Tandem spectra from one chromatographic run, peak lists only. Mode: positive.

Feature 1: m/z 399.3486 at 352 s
137.133=9
151.096=12
163.085=9
217.195=14
243.031=13
255.241=8
281.248=36
282.256=11
296.293=100
297.297=27
311.205=11
319.291=9
322.369=14
327.074=28
341.201=17
356.147=9
357.135=10
359.226=9
379.304=13
383.251=12
384.165=11
389.158=10

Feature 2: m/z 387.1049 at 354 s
215.032=5
251.048=5
327.077=100
328.079=24
329.088=6
349.060=16
385.299=5

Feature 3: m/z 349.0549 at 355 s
197.126=8
218.203=5
233.068=8
241.268=8
246.105=10
253.210=11
255.214=14
256.223=14
267.224=8
287.190=10
288.093=11
289.214=10
294.154=5
303.230=17
313.159=8
331.224=9
331.255=3
334.309=6
347.228=9
349.056=100

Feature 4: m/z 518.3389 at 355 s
89.057=39
133.084=85
134.091=49
147.062=50
166.087=48
177.110=37
199.128=38
205.015=37
228.118=59
236.183=71
239.081=47
253.233=41
283.161=48
292.067=54
318.704=36
351.294=35
362.188=43
393.218=47
438.376=42
481.215=47
516.308=40
518.338=100

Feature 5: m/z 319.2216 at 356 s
137.130=4
139.077=4
165.123=4
191.145=5
193.130=4
199.145=3
201.164=3
213.164=5
217.157=4
231.165=3
237.149=3
243.210=4
248.132=3
255.211=15
271.198=3
272.210=8
273.222=24
275.240=4
301.221=9
317.213=6
317.246=5
319.226=100

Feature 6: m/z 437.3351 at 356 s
107.085=68
121.100=52
139.075=54
165.135=46
177.108=43
189.160=45
192.066=57
201.165=75
215.177=72
216.178=48
232.968=50
249.049=46
249.182=52
267.209=65
275.176=50
287.203=100
329.249=51
349.189=49
391.345=71
392.351=42
394.343=53
435.308=51

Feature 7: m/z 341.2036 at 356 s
151.068=4
182.089=2
206.138=3
221.150=3
225.060=4
244.103=3
258.845=2
260.077=5
274.182=3
279.224=3
284.209=3
296.258=4
298.032=3
301.225=4
305.249=1
323.205=7
324.203=2
339.190=8
339.234=4
341.208=100

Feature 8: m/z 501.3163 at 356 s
191.115=35
210.138=34
228.117=38
234.115=33
239.005=33
283.067=34
316.096=36
317.219=34
319.231=48
323.178=33
333.218=42
337.276=37
394.189=37
407.336=42
409.336=34
424.361=72
428.324=52
437.247=42
498.333=40
499.376=100
499.538=40
501.309=57

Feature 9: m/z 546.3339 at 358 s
107.089=4
177.116=5
228.121=52
229.121=4
327.196=5
341.210=5
543.334=4
544.381=100

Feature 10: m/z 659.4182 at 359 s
90.066=6
132.074=6
147.099=8
177.113=8
240.236=12
241.239=11
249.169=7
319.227=11
331.170=6
338.267=8
341.208=100
342.215=16
343.221=7
363.218=7
382.226=6
561.400=21
562.402=19
656.811=8
657.322=13
657.456=10
657.486=10
659.428=9

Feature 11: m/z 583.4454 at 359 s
212.239=5
240.233=100
241.237=11
503.351=10
566.426=86
567.428=27
568.435=7

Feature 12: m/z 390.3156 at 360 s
212.236=5
240.232=100
241.235=19
390.321=46

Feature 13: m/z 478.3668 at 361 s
212.235=6
240.232=100
241.235=17
434.346=7
450.373=4
478.373=61

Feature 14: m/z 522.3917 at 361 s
240.232=100
241.236=19
478.375=14
479.382=4
522.399=55

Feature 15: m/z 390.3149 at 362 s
212.237=7
240.233=100
241.233=16
362.327=7

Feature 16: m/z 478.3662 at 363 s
212.235=5
240.232=100
241.233=20
399.305=6
434.348=11

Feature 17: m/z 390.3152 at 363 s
212.237=4
240.233=100
241.234=30
311.255=17
362.327=10
390.320=49

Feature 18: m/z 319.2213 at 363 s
109.100=21
151.099=20
165.127=20
170.104=27
191.146=60
199.146=22
212.152=25
217.094=19
217.160=88
219.142=22
254.244=23
255.249=33
256.263=23
263.164=77
264.161=26
268.212=19
273.224=66
274.223=28
275.222=19
301.217=100
301.288=21
317.208=28

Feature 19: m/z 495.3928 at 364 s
228.128=6
240.231=63
241.235=6
254.248=100
255.251=48
256.252=7
355.278=4
449.370=7
450.379=7
478.375=33
479.377=11
480.373=4
492.392=15
493.389=8

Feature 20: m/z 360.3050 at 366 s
89.060=5
247.136=8
249.107=4
254.247=100
255.251=28
299.257=6
299.278=8
301.152=5
321.231=5
340.342=4
341.231=7
358.227=8
358.324=5
360.309=25

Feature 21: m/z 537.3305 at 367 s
90.988=12
101.068=15
139.118=12
195.115=11
199.091=21
215.208=15
223.156=11
254.247=73
259.228=11
277.167=11
287.138=12
351.227=13
386.093=11
400.319=12
467.255=11
493.326=100
494.334=50
494.384=11
495.334=41
522.250=12
534.377=30
534.412=15

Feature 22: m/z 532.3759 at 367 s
147.063=12
165.023=12
188.129=13
209.118=18
233.158=16
233.186=23
237.179=13
275.199=13
277.180=13
321.241=16
343.227=15
451.359=14
454.330=16
466.801=12
483.297=13
484.351=14
493.331=100
494.336=23
497.275=12
515.363=83
516.370=12
517.368=12

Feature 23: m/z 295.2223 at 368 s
91.055=10
99.080=8
117.066=5
121.064=5
135.117=9
149.131=5
150.025=6
151.110=10
157.107=7
161.094=8
161.128=9
171.117=10
176.096=6
179.142=32
185.137=10
189.123=8
241.203=9
277.217=100
278.220=25
278.260=6
279.227=7
295.227=46

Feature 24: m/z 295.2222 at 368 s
83.022=8
99.072=11
99.085=12
109.065=6
125.096=7
133.100=6
135.117=11
149.131=10
151.107=8
161.131=8
163.111=6
171.118=11
177.127=7
179.144=14
179.229=6
180.150=11
181.157=6
185.132=6
242.192=8
259.203=17
277.217=100
278.219=35

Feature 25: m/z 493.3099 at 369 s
103.077=30
107.086=28
159.121=28
175.130=30
215.207=34
255.154=29
286.153=29
319.182=40
355.293=32
401.319=28
415.276=47
419.180=26
419.335=35
423.242=30
431.261=27
435.243=52
446.285=49
451.208=65
452.198=29
452.226=34
480.127=39
493.316=100

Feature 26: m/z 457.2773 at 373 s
99.046=5
132.070=4
133.086=10
140.089=4
151.097=5
165.092=4
177.109=5
187.113=5
191.177=5
195.123=28
196.131=5
219.166=6
273.226=4
311.271=5
345.236=4
363.317=6
377.326=100
378.327=15
378.373=8
429.220=4
442.330=4
447.730=4

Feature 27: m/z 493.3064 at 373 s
131.070=3
193.118=3
240.234=5
254.248=6
257.177=3
292.209=4
319.251=3
333.059=4
345.226=4
371.249=3
384.153=3
415.292=5
416.278=4
431.255=4
438.332=3
446.287=3
449.201=3
451.209=5
467.204=3
490.810=3
491.298=4
493.312=100

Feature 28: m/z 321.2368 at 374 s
123.118=6
134.087=4
137.135=8
161.129=4
163.145=5
165.153=4
171.121=5
172.116=4
172.961=4
173.134=4
187.139=4
197.155=8
208.993=4
247.241=5
255.206=8
257.229=29
258.229=5
258.261=5
275.236=18
301.214=9
303.233=14
321.239=100

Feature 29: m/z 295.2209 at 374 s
83.055=5
93.074=6
95.049=5
109.098=4
116.086=4
119.084=7
121.088=4
125.098=4
151.115=5
153.094=4
161.136=5
189.130=5
193.057=5
207.136=8
235.156=4
249.184=5
249.219=9
277.161=5
277.215=100
278.217=22
279.227=5

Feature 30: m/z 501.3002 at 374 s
87.045=5
133.084=21
144.073=6
177.111=8
195.125=6
217.970=5
239.149=11
239.186=6
266.976=4
271.256=5
288.198=6
296.047=4
361.187=4
397.285=7
421.350=100
422.351=18
422.390=7
423.372=9
484.318=6
492.358=5
499.188=4
499.335=7

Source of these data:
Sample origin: Homo sapiens
Mass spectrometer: maXis
Preparation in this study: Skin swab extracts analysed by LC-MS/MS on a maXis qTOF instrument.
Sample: material: skin swab extract
Study: skin swabs
Accession: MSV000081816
